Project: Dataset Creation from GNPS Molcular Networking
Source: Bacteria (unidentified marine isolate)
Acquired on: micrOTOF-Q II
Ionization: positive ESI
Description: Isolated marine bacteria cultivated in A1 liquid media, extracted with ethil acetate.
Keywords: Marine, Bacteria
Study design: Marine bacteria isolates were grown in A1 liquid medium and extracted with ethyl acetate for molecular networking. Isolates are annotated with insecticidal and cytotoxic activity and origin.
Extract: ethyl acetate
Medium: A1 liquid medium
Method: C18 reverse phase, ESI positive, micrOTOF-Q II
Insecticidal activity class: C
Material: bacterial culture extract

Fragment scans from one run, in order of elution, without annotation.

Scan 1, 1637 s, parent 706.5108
107.073 / 42 | 291.252 / 43
321.237 / 43 | 355.280 / 53
425.225 / 58 | 426.199 / 50
529.346 / 43 | 555.387 / 71
556.390 / 79 | 565.515 / 161
613.423 / 107 | 671.463 / 60
686.510 / 54 | 689.475 / 218
690.489 / 59 | 691.495 / 49
704.513 / 123 | 706.506 / 1000

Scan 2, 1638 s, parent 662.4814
291.227 / 137 | 333.223 / 51
335.252 / 87 | 347.195 / 51
349.270 / 52 | 367.214 / 69
373.177 / 49 | 375.197 / 74
425.206 / 87 | 444.274 / 91
569.411 / 93 | 570.414 / 50
587.417 / 116 | 627.457 / 71
645.455 / 459 | 646.459 / 132
659.508 / 92 | 662.479 / 1000

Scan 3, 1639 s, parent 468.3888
111.113 / 33 | 133.084 / 85
177.123 / 25 | 283.174 / 482
284.173 / 68 | 291.226 / 37
301.275 / 124 | 302.272 / 29
311.181 / 26 | 315.184 / 45
363.299 / 25 | 407.328 / 84
408.339 / 27 | 451.363 / 1000
452.368 / 255 | 453.370 / 38
466.283 / 31 | 466.441 / 113

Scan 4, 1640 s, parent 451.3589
95.079 / 212 | 107.081 / 286
131.077 / 185 | 263.127 / 283
268.309 / 165 | 275.190 / 202
277.183 / 148 | 296.242 / 290
300.144 / 168 | 315.166 / 148
323.124 / 168 | 334.193 / 155
359.164 / 162 | 416.268 / 162
419.290 / 152 | 444.194 / 226
449.266 / 1000 | 449.484 / 216

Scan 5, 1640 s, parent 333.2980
105.067 / 490 | 117.066 / 595
118.082 / 399 | 133.104 / 248
276.175 / 235 | 281.082 / 261
281.223 / 346 | 289.215 / 327
292.173 / 281 | 297.206 / 281
299.236 / 418 | 306.214 / 268
313.245 / 392 | 314.192 / 314
315.232 / 431 | 316.199 / 248
319.266 / 353 | 331.198 / 1000

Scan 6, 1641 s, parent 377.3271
103.059 / 338 | 121.092 / 301
132.081 / 309 | 134.096 / 419
158.093 / 323 | 285.130 / 301
286.128 / 353 | 312.237 / 390
318.223 / 338 | 321.172 / 507
329.163 / 316 | 344.245 / 331
345.227 / 382 | 346.186 / 492
347.223 / 456 | 361.201 / 514
375.237 / 1000 | 375.375 / 426

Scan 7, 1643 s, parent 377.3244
133.086 / 234 | 259.156 / 225
275.199 / 206 | 292.714 / 252
299.224 / 220 | 301.176 / 229
301.275 / 206 | 306.213 / 202
321.191 / 229 | 335.176 / 271
357.237 / 271 | 358.249 / 289
360.864 / 206 | 363.305 / 1000
371.259 / 193 | 372.234 / 202
375.182 / 261 | 375.289 / 257

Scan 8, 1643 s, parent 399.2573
98.085 / 131 | 98.985 / 124
105.065 / 1000 | 109.100 / 134
121.076 / 126 | 277.216 / 301
279.201 / 139 | 299.137 / 173
301.207 / 201 | 323.253 / 299
333.237 / 157 | 351.265 / 211
352.256 / 183 | 353.191 / 237
356.183 / 167 | 357.184 / 289
365.306 / 237 | 397.233 / 139

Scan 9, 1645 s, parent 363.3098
107.073 / 301 | 116.062 / 273
131.051 / 287 | 133.082 / 482
134.116 / 259 | 273.236 / 245
275.191 / 308 | 294.118 / 294
305.165 / 629 | 306.161 / 371
312.235 / 287 | 315.238 / 447
322.203 / 252 | 323.198 / 266
327.195 / 573 | 344.210 / 273
349.267 / 287 | 361.211 / 1000

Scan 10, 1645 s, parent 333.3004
105.069 / 301 | 107.090 / 699
108.078 / 268 | 109.106 / 294
121.102 / 255 | 133.090 / 595
143.067 / 333 | 151.141 / 255
191.184 / 275 | 257.251 / 261
278.148 / 281 | 279.210 / 255
287.252 / 340 | 291.222 / 294
299.223 / 275 | 307.237 / 248
317.136 / 255 | 331.215 / 1000

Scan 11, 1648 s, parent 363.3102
103.057 / 236 | 107.065 / 299
127.148 / 244 | 129.011 / 291
133.092 / 708 | 257.211 / 441
273.149 / 630 | 283.243 / 409
287.225 / 291 | 291.157 / 205
293.199 / 213 | 302.194 / 150
305.158 / 583 | 318.117 / 268
347.251 / 260 | 360.278 / 205
361.244 / 1000 | 363.306 / 536

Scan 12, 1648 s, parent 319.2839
69.041 / 246 | 95.083 / 538
100.073 / 769 | 105.065 / 492
133.083 / 477 | 134.086 / 400
137.998 / 200 | 151.088 / 1000
233.230 / 569 | 265.129 / 600
269.132 / 738 | 271.233 / 754
272.068 / 138 | 275.036 / 569
285.142 / 615 | 288.194 / 646
317.234 / 862

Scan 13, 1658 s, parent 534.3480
118.061 / 98 | 132.078 / 111
265.134 / 118 | 321.205 / 99
347.242 / 174 | 359.243 / 76
361.222 / 101 | 363.239 / 243
448.237 / 121 | 462.256 / 86
463.261 / 313 | 478.286 / 1000
479.291 / 349 | 518.349 / 80
519.322 / 70 | 520.327 / 70
532.365 / 76 | 534.344 / 880

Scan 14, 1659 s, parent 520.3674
106.061 / 36 | 118.067 / 141
130.070 / 37 | 132.080 / 234
145.085 / 48 | 174.133 / 240
175.132 / 36 | 270.064 / 52
288.084 / 36 | 317.190 / 57
331.210 / 38 | 332.214 / 32
345.226 / 37 | 347.247 / 1000
348.254 / 329 | 504.341 / 79
518.339 / 202 | 518.461 / 67

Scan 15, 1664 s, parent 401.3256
93.066 / 102 | 95.082 / 239
107.090 / 101 | 113.094 / 132
133.099 / 72 | 273.205 / 180
277.215 / 874 | 278.219 / 247
295.227 / 1000 | 311.299 / 107
353.200 / 173 | 354.205 / 81
365.307 / 779 | 366.301 / 246
369.233 / 102 | 384.192 / 95
385.226 / 149 | 399.307 / 875

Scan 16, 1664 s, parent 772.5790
105.061 / 50 | 113.050 / 49
115.075 / 83 | 302.114 / 56
331.248 / 80 | 332.254 / 61
355.287 / 65 | 409.159 / 55
423.315 / 384 | 424.309 / 77
443.377 / 68 | 452.230 / 49
465.362 / 65 | 575.479 / 48
603.527 / 93 | 755.553 / 138
757.546 / 77 | 772.579 / 1000

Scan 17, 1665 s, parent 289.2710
95.025 / 897 | 110.079 / 897
119.990 / 333 | 253.192 / 820
259.128 / 589 | 269.182 / 462
271.219 / 923 | 273.125 / 641
274.157 / 1000 | 275.040 / 974
287.235 / 948

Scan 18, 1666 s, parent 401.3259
95.080 / 150 | 97.060 / 74
107.083 / 144 | 109.099 / 71
113.094 / 73 | 121.109 / 90
259.211 / 66 | 273.206 / 108
277.216 / 977 | 278.218 / 188
295.227 / 1000 | 296.235 / 167
297.258 / 53 | 347.292 / 59
353.201 / 100 | 365.301 / 556
366.307 / 106 | 399.309 / 869

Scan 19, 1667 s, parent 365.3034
105.071 / 251 | 106.064 / 179
115.052 / 165 | 118.061 / 292
119.072 / 148 | 131.089 / 175
145.088 / 158 | 277.226 / 326
279.177 / 241 | 295.235 / 182
304.262 / 158 | 309.186 / 151
318.121 / 175 | 330.686 / 192
332.205 / 192 | 347.243 / 1000
349.252 / 220 | 363.241 / 649

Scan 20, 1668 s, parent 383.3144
93.062 / 200 | 103.052 / 414
105.059 / 216 | 121.063 / 729
149.094 / 231 | 277.196 / 247
291.238 / 1000 | 295.223 / 315
305.243 / 174 | 306.167 / 188
325.226 / 191 | 326.211 / 249
327.216 / 179 | 355.210 / 238
363.238 / 336 | 365.295 / 181
369.229 / 407 | 381.231 / 235

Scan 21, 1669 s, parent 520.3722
106.064 / 57 | 118.064 / 151
130.063 / 26 | 132.080 / 304
133.081 / 37 | 134.096 / 22
144.083 / 50 | 159.103 / 32
174.130 / 279 | 175.129 / 64
270.072 / 37 | 288.087 / 37
317.199 / 55 | 345.232 / 39
347.247 / 1000 | 348.249 / 223
349.253 / 22 | 518.354 / 107

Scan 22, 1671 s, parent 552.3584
118.063 / 219 | 132.078 / 302
174.128 / 432 | 265.133 / 230
347.246 / 826 | 362.200 / 164
363.241 / 465 | 377.221 / 516
494.275 / 750 | 495.290 / 276
532.325 / 301 | 533.329 / 264
534.339 / 370 | 535.328 / 594
536.342 / 241 | 549.344 / 251
550.343 / 1000 | 552.365 / 585

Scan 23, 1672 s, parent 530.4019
121.064 / 188 | 271.159 / 109
291.230 / 1000 | 292.236 / 107
305.249 / 159 | 311.183 / 519
329.193 / 89 | 331.252 / 145
349.271 / 127 | 359.207 / 147
437.322 / 99 | 455.340 / 103
476.268 / 103 | 478.290 / 379
486.281 / 114 | 513.378 / 437
514.379 / 167 | 530.395 / 135

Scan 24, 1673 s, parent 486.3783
107.076 / 107 | 121.061 / 210
133.091 / 106 | 261.223 / 97
267.161 / 115 | 291.226 / 232
305.250 / 1000 | 306.251 / 354
311.187 / 153 | 315.180 / 185
329.193 / 210 | 431.312 / 268
466.451 / 185 | 468.297 / 119
469.336 / 318 | 470.350 / 146
484.371 / 260 | 484.484 / 185

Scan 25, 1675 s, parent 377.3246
92.060 / 225 | 117.060 / 119
251.052 / 173 | 275.117 / 155
286.108 / 114 | 304.205 / 178
305.167 / 1000 | 316.240 / 119
321.155 / 191 | 335.186 / 202
337.206 / 359 | 341.235 / 209
345.158 / 152 | 357.223 / 114
359.245 / 145 | 362.283 / 155
375.225 / 320 | 375.410 / 189

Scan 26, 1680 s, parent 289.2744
91.047 / 1000 | 95.082 / 370
100.069 / 450 | 101.072 / 530
105.068 / 370 | 106.062 / 620
113.124 / 600 | 123.121 / 540
131.081 / 520 | 232.130 / 350
233.153 / 350 | 242.903 / 580
263.132 / 520 | 270.166 / 320
271.208 / 410 | 272.176 / 410
273.208 / 370 | 287.182 / 550

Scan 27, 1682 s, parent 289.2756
91.050 / 1000 | 95.085 / 819
105.064 / 1000 | 108.076 / 611
119.087 / 902 | 128.058 / 486
130.086 / 583 | 136.079 / 597
139.036 / 583 | 199.137 / 597
260.109 / 680 | 263.245 / 736
269.191 / 625 | 272.157 / 805
274.133 / 1000 | 275.203 / 708
287.130 / 611 | 287.222 / 333

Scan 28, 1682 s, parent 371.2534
106.077 / 48 | 113.056 / 45
286.996 / 44 | 309.221 / 56
325.323 / 57 | 329.171 / 170
335.219 / 62 | 335.335 / 82
336.229 / 77 | 337.253 / 48
352.243 / 45 | 353.234 / 96
355.223 / 73 | 356.223 / 45
368.420 / 152 | 369.255 / 225
369.422 / 616 | 371.255 / 1000

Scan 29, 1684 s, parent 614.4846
105.063 / 100 | 147.081 / 88
291.234 / 1000 | 309.183 / 98
311.252 / 483 | 313.200 / 298
317.240 / 121 | 333.240 / 135
335.260 / 234 | 371.220 / 105
399.238 / 399 | 415.255 / 982
416.256 / 198 | 525.379 / 867
543.385 / 92 | 597.464 / 358
601.434 / 757 | 614.484 / 639

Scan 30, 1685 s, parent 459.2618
272.170 / 145 | 370.202 / 73
371.203 / 165 | 372.183 / 245
373.196 / 70 | 385.200 / 64
387.203 / 568 | 388.209 / 179
399.237 / 55 | 401.227 / 91
429.223 / 538 | 430.233 / 83
431.224 / 61 | 444.240 / 160
445.248 / 255 | 446.250 / 64
457.315 / 54 | 459.262 / 1000

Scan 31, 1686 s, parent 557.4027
270.031 / 514 | 275.186 / 302
301.134 / 436 | 305.252 / 393
311.255 / 371 | 315.185 / 196
351.198 / 209 | 355.220 / 299
371.235 / 393 | 381.186 / 218
387.287 / 271 | 423.305 / 1000
424.305 / 340 | 515.249 / 262
520.289 / 218 | 546.325 / 193
554.491 / 230 | 555.519 / 196

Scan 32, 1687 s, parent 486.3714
105.068 / 80 | 107.076 / 82
119.053 / 79 | 121.060 / 82
261.226 / 93 | 291.229 / 240
292.231 / 85 | 305.246 / 1000
306.243 / 154 | 311.194 / 250
315.178 / 353 | 316.176 / 135
329.197 / 325 | 335.256 / 171
349.272 / 102 | 469.352 / 375
470.353 / 87 | 484.487 / 86

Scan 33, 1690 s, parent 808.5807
106.068 / 56 | 273.218 / 58
291.247 / 85 | 297.928 / 65
311.245 / 74 | 335.268 / 63
399.229 / 99 | 404.354 / 59
421.293 / 70 | 423.309 / 114
424.304 / 70 | 425.225 / 59
461.272 / 68 | 657.462 / 63
658.446 / 139 | 791.535 / 155
792.550 / 111 | 808.579 / 1000

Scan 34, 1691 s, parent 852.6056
131.064 / 260 | 133.111 / 210
261.223 / 215 | 291.221 / 329
299.184 / 329 | 301.913 / 260
305.132 / 237 | 339.277 / 256
355.293 / 324 | 383.195 / 279
393.069 / 215 | 505.452 / 233
510.261 / 219 | 551.333 / 224
702.488 / 311 | 703.476 / 224
832.781 / 260 | 852.612 / 1000

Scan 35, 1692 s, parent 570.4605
119.084 / 111 | 133.086 / 150
269.176 / 335 | 273.223 / 170
287.237 / 113 | 289.250 / 121
291.230 / 728 | 317.247 / 129
331.261 / 247 | 335.260 / 580
337.202 / 179 | 355.211 / 1000
371.230 / 960 | 372.234 / 176
481.351 / 708 | 553.428 / 359
557.404 / 834 | 570.462 / 325

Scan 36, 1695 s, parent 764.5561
291.235 / 64 | 305.245 / 39
311.250 / 97 | 317.238 / 36
365.222 / 38 | 420.217 / 94
423.300 / 81 | 424.321 / 33
577.509 / 58 | 578.518 / 31
613.424 / 120 | 614.431 / 58
745.463 / 40 | 746.461 / 34
747.522 / 168 | 761.867 / 66
762.860 / 34 | 764.549 / 1000

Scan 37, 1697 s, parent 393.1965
105.069 / 72 | 106.061 / 125
107.070 / 107 | 117.053 / 88
118.063 / 320 | 131.073 / 77
132.079 / 299 | 133.084 / 373
134.085 / 108 | 144.081 / 89
151.091 / 84 | 159.102 / 83
174.127 / 249 | 351.234 / 81
353.170 / 89 | 377.332 / 1000
378.334 / 216 | 393.196 / 623

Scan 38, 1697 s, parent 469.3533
105.073 / 620 | 109.113 / 558
273.247 / 451 | 283.172 / 938
291.228 / 868 | 329.201 / 522
342.299 / 496 | 355.166 / 460
359.262 / 575 | 378.065 / 434
398.279 / 549 | 426.427 / 451
430.523 / 434 | 433.336 / 540
455.202 / 487 | 466.426 / 1000
467.321 / 850 | 467.477 / 814

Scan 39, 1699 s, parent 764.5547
121.065 / 25 | 291.228 / 70
292.234 / 28 | 311.251 / 22
323.180 / 28 | 423.305 / 31
425.209 / 21 | 487.282 / 27
555.401 / 26 | 575.513 / 21
577.506 / 31 | 613.430 / 132
614.427 / 70 | 745.432 / 21
747.521 / 161 | 748.537 / 73
761.870 / 21 | 764.555 / 1000

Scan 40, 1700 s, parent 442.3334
103.050 / 106 | 121.061 / 262
261.219 / 116 | 262.223 / 82
263.169 / 78 | 271.151 / 283
285.164 / 232 | 291.232 / 1000
292.241 / 129 | 298.237 / 80
299.171 / 107 | 305.250 / 213
306.248 / 109 | 349.275 / 216
350.269 / 87 | 423.326 / 91
425.323 / 384 | 440.416 / 543

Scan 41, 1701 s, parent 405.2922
91.054 / 222 | 95.044 / 133
106.071 / 142 | 118.065 / 269
129.016 / 236 | 145.080 / 153
174.130 / 317 | 263.139 / 183
270.049 / 186 | 277.137 / 167
284.201 / 244 | 301.132 / 142
328.147 / 186 | 342.181 / 142
347.186 / 222 | 359.247 / 211
365.193 / 194 | 403.275 / 1000

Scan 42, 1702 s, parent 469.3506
107.079 / 297 | 263.163 / 216
278.118 / 640 | 283.190 / 271
291.224 / 466 | 299.244 / 242
318.171 / 250 | 322.118 / 254
323.201 / 263 | 327.173 / 305
335.251 / 280 | 366.657 / 242
405.263 / 216 | 418.368 / 220
423.197 / 284 | 451.367 / 462
467.312 / 771 | 467.432 / 1000

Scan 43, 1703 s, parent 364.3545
98.101 / 646 | 105.066 / 519
113.082 / 582 | 116.052 / 608
118.050 / 595 | 213.171 / 697
274.098 / 570 | 307.112 / 835
310.230 / 975 | 311.245 / 659
319.223 / 861 | 320.223 / 633
326.236 / 697 | 344.251 / 557
345.177 / 835 | 346.202 / 621
347.253 / 1000 | 362.261 / 950

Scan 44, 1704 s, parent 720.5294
291.227 / 63 | 305.248 / 47
315.178 / 38 | 335.259 / 36
361.088 / 41 | 377.077 / 41
379.073 / 46 | 381.218 / 30
443.266 / 39 | 511.346 / 31
529.359 / 29 | 569.408 / 226
570.407 / 57 | 587.412 / 35
627.443 / 45 | 703.495 / 163
704.493 / 88 | 720.523 / 1000

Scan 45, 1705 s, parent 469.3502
105.066 / 483 | 130.158 / 957
133.088 / 426 | 278.124 / 239
281.215 / 278 | 283.169 / 309
347.238 / 413 | 405.278 / 313
409.248 / 313 | 423.208 / 435
426.203 / 287 | 428.302 / 243
437.253 / 257 | 452.266 / 243
454.203 / 287 | 467.128 / 265
467.273 / 1000 | 467.433 / 726

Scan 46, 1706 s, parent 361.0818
116.052 / 1000 | 117.055 / 115
119.086 / 114 | 121.101 / 145
122.067 / 89 | 145.082 / 94
172.115 / 149 | 288.138 / 155
303.167 / 100 | 304.181 / 154
305.164 / 149 | 314.240 / 100
319.217 / 90 | 322.162 / 114
331.208 / 210 | 343.247 / 177
345.208 / 105 | 359.241 / 604

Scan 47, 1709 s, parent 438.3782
117.084 / 25 | 133.087 / 130
272.259 / 28 | 284.213 / 35
292.056 / 26 | 315.300 / 42
324.073 / 85 | 377.327 / 70
399.190 / 53 | 404.219 / 27
405.305 / 35 | 407.178 / 33
408.172 / 38 | 419.295 / 28
421.347 / 1000 | 422.356 / 169
423.353 / 45 | 436.391 / 88

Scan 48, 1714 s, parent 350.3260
89.054 / 60 | 107.065 / 62
113.132 / 37 | 127.156 / 21
133.087 / 378 | 151.097 / 465
152.099 / 38 | 333.012 / 21
333.299 / 1000 | 334.301 / 271
335.303 / 39 | 348.238 / 31

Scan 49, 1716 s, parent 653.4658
133.082 / 63 | 265.176 / 32
285.290 / 54 | 307.192 / 30
311.253 / 74 | 312.257 / 37
323.239 / 41 | 325.269 / 33
329.306 / 102 | 353.208 / 36
355.292 / 33 | 367.240 / 1000
368.248 / 134 | 387.277 / 41
398.271 / 29 | 415.247 / 41
479.386 / 33 | 635.365 / 47

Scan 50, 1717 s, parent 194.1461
91.050 / 125 | 103.052 / 314
106.065 / 103 | 115.053 / 884
116.058 / 275 | 117.057 / 1000
118.062 / 296 | 128.058 / 219
129.066 / 156 | 130.065 / 872
131.072 / 465 | 132.078 / 229
142.066 / 171 | 143.072 / 596
144.079 / 457 | 156.082 / 191
158.097 / 360 | 172.113 / 95

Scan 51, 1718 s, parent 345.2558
100.069 / 214 | 101.076 / 83
107.086 / 106 | 114.135 / 83
116.049 / 152 | 138.105 / 87
156.138 / 1000 | 172.112 / 139
173.119 / 83 | 175.160 / 108
260.133 / 114 | 279.157 / 96
283.032 / 116 | 283.247 / 89
286.290 / 83 | 318.149 / 94
325.253 / 110 | 343.224 / 166

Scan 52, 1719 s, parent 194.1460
89.035 / 157 | 91.049 / 109
103.050 / 384 | 115.054 / 1000
116.058 / 372 | 117.058 / 963
118.063 / 326 | 128.060 / 321
129.063 / 186 | 130.065 / 888
131.071 / 788 | 132.078 / 263
143.074 / 734 | 144.081 / 556
156.082 / 121 | 158.097 / 417
170.097 / 123 | 172.113 / 121

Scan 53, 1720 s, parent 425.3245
105.064 / 43 | 121.055 / 39
253.171 / 32 | 291.234 / 299
292.231 / 37 | 293.229 / 78
294.149 / 35 | 327.185 / 45
355.256 / 63 | 366.206 / 32
382.248 / 35 | 393.192 / 288
394.197 / 278 | 407.332 / 48
408.214 / 1000 | 409.217 / 565
409.376 / 40 | 423.293 / 789

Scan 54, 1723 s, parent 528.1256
112.075 / 54 | 121.063 / 36
122.095 / 24 | 136.110 / 49
291.230 / 105 | 303.098 / 1000
304.102 / 188 | 305.095 / 96
311.185 / 92 | 343.129 / 190
344.135 / 41 | 437.323 / 23
470.085 / 20 | 513.381 / 22
526.515 / 44

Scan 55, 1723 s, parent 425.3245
105.067 / 105 | 107.087 / 58
117.068 / 39 | 119.078 / 40
267.282 / 37 | 272.202 / 37
291.231 / 359 | 292.231 / 53
312.165 / 44 | 355.250 / 98
371.263 / 58 | 383.217 / 36
393.195 / 222 | 394.196 / 110
408.215 / 346 | 409.221 / 275
410.220 / 68 | 423.305 / 1000

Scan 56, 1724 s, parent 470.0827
124.078 / 86 | 128.137 / 89
283.170 / 144 | 291.229 / 124
298.195 / 86 | 303.094 / 424
305.098 / 94 | 315.174 / 86
323.237 / 89 | 329.201 / 125
347.203 / 172 | 356.291 / 96
385.256 / 110 | 415.222 / 91
417.175 / 101 | 454.338 / 148
467.446 / 203 | 468.448 / 1000

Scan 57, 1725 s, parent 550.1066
136.110 / 41 | 303.096 / 147
304.106 / 22 | 325.079 / 159
326.084 / 28 | 327.075 / 20
465.340 / 20 | 492.065 / 1000
493.071 / 295 | 494.064 / 242
495.068 / 65 | 550.115 / 59

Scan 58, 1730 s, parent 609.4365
117.089 / 81 | 281.046 / 131
284.999 / 140 | 285.294 / 102
286.003 / 105 | 299.056 / 301
309.202 / 85 | 329.301 / 150
347.245 / 116 | 353.222 / 131
355.074 / 1000 | 356.069 / 382
357.074 / 242 | 373.328 / 86
415.036 / 105 | 429.277 / 82
469.347 / 156 | 607.435 / 125

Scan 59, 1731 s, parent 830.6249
331.243 / 207 | 332.243 / 180
343.217 / 102 | 363.285 / 113
364.088 / 111 | 425.205 / 280
430.295 / 118 | 447.372 / 120
449.374 / 102 | 505.305 / 113
519.286 / 107 | 652.577 / 153
677.376 / 151 | 695.383 / 127
754.466 / 107 | 813.580 / 140
815.616 / 118 | 830.627 / 1000

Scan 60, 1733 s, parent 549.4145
115.079 / 333 | 117.092 / 1000
269.268 / 199 | 286.823 / 193
291.209 / 481 | 307.138 / 193
311.236 / 323 | 316.113 / 220
349.261 / 313 | 367.272 / 210
371.225 / 199 | 465.339 / 601
492.069 / 815 | 493.089 / 199
507.327 / 203 | 532.350 / 354
547.349 / 711 | 547.508 / 375

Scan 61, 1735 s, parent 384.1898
109.099 / 373 | 263.165 / 358
277.209 / 515 | 278.179 / 328
286.176 / 358 | 336.231 / 298
337.047 / 455 | 337.284 / 381
341.208 / 515 | 343.174 / 672
345.278 / 381 | 365.241 / 433
366.279 / 589 | 368.200 / 403
369.200 / 343 | 369.296 / 328
382.250 / 739 | 382.360 / 1000

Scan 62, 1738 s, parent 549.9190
101.064 / 125 | 117.090 / 257
257.187 / 143 | 291.214 / 444
292.219 / 257 | 298.348 / 174
309.219 / 132 | 315.151 / 136
346.210 / 145 | 346.306 / 396
349.256 / 253 | 374.308 / 1000
407.297 / 352 | 465.344 / 128
477.265 / 138 | 518.312 / 139
547.487 / 123 | 548.305 / 299

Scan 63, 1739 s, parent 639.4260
345.238 / 112 | 380.327 / 237
381.339 / 172 | 383.341 / 23
463.381 / 22 | 551.313 / 31
636.572 / 470 | 637.429 / 1000
639.422 / 471

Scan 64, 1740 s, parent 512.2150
106.063 / 272 | 132.076 / 341
270.029 / 171 | 286.167 / 164
313.162 / 272 | 315.181 / 380
316.188 / 177 | 331.217 / 674
332.218 / 238 | 343.222 / 186
344.220 / 231 | 345.227 / 1000
346.234 / 216 | 494.494 / 177
495.373 / 168 | 495.483 / 156
510.224 / 222 | 510.530 / 503

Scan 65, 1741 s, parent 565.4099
95.081 / 659 | 260.126 / 504
262.250 / 650 | 282.297 / 659
296.324 / 496 | 298.358 / 521
310.276 / 537 | 329.309 / 1000
387.234 / 577 | 423.311 / 813
445.206 / 650 | 447.278 / 553
522.314 / 642 | 547.339 / 675
548.310 / 699 | 562.570 / 521
563.282 / 675 | 563.550 / 805

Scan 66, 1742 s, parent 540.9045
107.079 / 180 | 289.133 / 185
292.063 / 484 | 305.239 / 861
311.195 / 559 | 319.135 / 281
331.222 / 590 | 332.204 / 288
335.281 / 259 | 375.204 / 240
377.162 / 197 | 426.119 / 201
451.343 / 182 | 487.128 / 213
527.381 / 518 | 538.426 / 175
538.590 / 1000 | 539.347 / 554

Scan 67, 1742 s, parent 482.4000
107.112 / 87 | 133.089 / 127
266.162 / 121 | 270.302 / 115
283.179 / 414 | 284.187 / 109
291.227 / 164 | 316.285 / 92
327.197 / 99 | 349.265 / 112
361.212 / 95 | 398.362 / 87
399.207 / 135 | 464.313 / 92
465.381 / 1000 | 469.359 / 96
480.327 / 176 | 480.461 / 565

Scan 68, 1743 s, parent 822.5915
291.101 / 121 | 291.240 / 160
299.247 / 189 | 367.163 / 129
386.202 / 123 | 397.260 / 223
423.304 / 1000 | 423.456 / 118
424.354 / 121 | 425.229 / 126
425.306 / 129 | 469.252 / 126
487.054 / 118 | 529.388 / 113
574.364 / 126 | 613.424 / 168
671.673 / 131 | 822.593 / 824

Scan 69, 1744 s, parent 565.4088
105.068 / 337 | 133.089 / 545
277.212 / 475 | 285.288 / 378
298.348 / 441 | 309.203 / 816
311.249 / 597 | 329.289 / 615
330.307 / 351 | 353.226 / 628
357.155 / 371 | 370.201 / 475
385.227 / 479 | 387.264 / 351
397.243 / 451 | 399.242 / 1000
400.262 / 542 | 563.286 / 406

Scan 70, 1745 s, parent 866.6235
291.232 / 672 | 297.211 / 639
300.280 / 672 | 313.284 / 705
315.090 / 787 | 324.219 / 639
355.273 / 721 | 363.211 / 639
368.178 / 787 | 376.167 / 787
382.226 / 803 | 437.402 / 869
506.469 / 656 | 536.308 / 656
589.146 / 1000 | 621.170 / 721
658.460 / 705 | 850.627 / 918

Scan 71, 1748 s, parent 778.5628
261.214 / 57 | 265.163 / 63
291.247 / 72 | 315.914 / 56
317.252 / 60 | 352.719 / 56
355.278 / 59 | 386.778 / 56
395.229 / 57 | 423.311 / 124
569.416 / 193 | 570.429 / 67
587.415 / 56 | 592.534 / 70
628.450 / 78 | 761.532 / 109
762.550 / 97 | 778.557 / 1000

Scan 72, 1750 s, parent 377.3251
105.037 / 219 | 133.083 / 212
287.157 / 259 | 289.128 / 283
290.159 / 246 | 296.120 / 185
299.209 / 499 | 300.235 / 412
319.179 / 440 | 320.183 / 280
335.229 / 329 | 337.211 / 246
345.259 / 188 | 346.196 / 345
359.276 / 305 | 361.215 / 683
363.243 / 249 | 375.243 / 1000

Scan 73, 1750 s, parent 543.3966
105.070 / 147 | 121.064 / 161
133.084 / 188 | 267.155 / 116
285.175 / 153 | 287.238 / 125
291.229 / 224 | 301.248 / 103
305.246 / 1000 | 306.248 / 328
311.187 / 569 | 312.177 / 104
325.199 / 139 | 335.254 / 291
345.275 / 181 | 451.342 / 103
527.392 / 688 | 528.396 / 200

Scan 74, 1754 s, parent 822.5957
109.111 / 92 | 270.048 / 86
274.221 / 70 | 291.232 / 117
292.243 / 77 | 324.208 / 73
333.189 / 66 | 355.297 / 78
371.269 / 75 | 423.302 / 116
613.415 / 190 | 614.411 / 86
671.489 / 96 | 673.460 / 60
798.152 / 70 | 805.532 / 115
807.574 / 86 | 822.595 / 1000
